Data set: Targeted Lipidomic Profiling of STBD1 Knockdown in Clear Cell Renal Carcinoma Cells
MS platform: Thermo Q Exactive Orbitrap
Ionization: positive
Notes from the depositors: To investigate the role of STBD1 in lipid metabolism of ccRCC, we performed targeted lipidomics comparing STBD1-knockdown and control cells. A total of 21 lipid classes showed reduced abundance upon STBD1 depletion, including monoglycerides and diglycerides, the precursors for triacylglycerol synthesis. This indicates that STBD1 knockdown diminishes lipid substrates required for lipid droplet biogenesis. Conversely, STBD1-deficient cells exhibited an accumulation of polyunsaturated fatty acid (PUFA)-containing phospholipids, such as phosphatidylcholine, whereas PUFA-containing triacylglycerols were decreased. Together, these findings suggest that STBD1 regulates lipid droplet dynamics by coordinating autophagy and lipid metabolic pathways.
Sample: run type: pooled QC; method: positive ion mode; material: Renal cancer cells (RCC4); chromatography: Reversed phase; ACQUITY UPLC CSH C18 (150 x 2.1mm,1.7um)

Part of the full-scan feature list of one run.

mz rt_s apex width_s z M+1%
814.5720 504 2.5e5 11 - -
815.5750 504 2.2e5 10 - -
872.5379 504 2.1e5 6 - -
678.5426 504 2.0e5 15 - -
744.4936 506 8.1e5 8 1 50
812.5491 506 5.4e5 13 1 55
1490.1157 506 5.0e5 13 1 95
796.5854 506 4.8e5 15 - -
1540.1301 506 4.0e5 10 1 92
1514.1149 506 3.7e5 6 1 104
1466.1053 506 2.8e5 14 - -
707.8528 506 2.7e5 6 - -
1512.0970 506 2.3e5 11 - -
766.4755 506 2.0e5 6 - -
1562.1132 506 1.3e5 8 - -
1502.0548 507 2.0e5 7 - -
910.6309 507 2.0e5 12 1 61
279.2315 507 1.8e5 69 - -
723.4845 507 9.8e4 7 - -
926.2683 509 6.4e5 6 1 54
925.2706 509 5.1e5 6 - -
664.4915 509 2.6e5 6 - -
752.5215 509 2.2e5 9 - -
731.6013 509 1.5e5 9 - -
787.0530 509 1.1e5 10 - -
838.5586 510 8.6e5 10 1 64
738.5276 510 8.5e5 7 1 57
558.4855 510 7.4e5 6 1 41
1530.1361 510 5.6e5 6 1 84
785.9949 510 1.8e5 10 - -
757.5132 510 1.6e5 9 - -
779.9774 510 1.5e5 6 - -
886.6223 512 6.8e5 6 1 49
743.5771 512 2.8e5 12 - -
1566.1438 512 1.8e5 18 1 131
512.4152 512 1.3e5 11 - -
856.5824 513 8.2e5 12 1 53
556.5300 513 3.9e5 11 1 44
1463.1547 513 2.0e5 6 - -
482.4050 513 1.5e5 29 - -
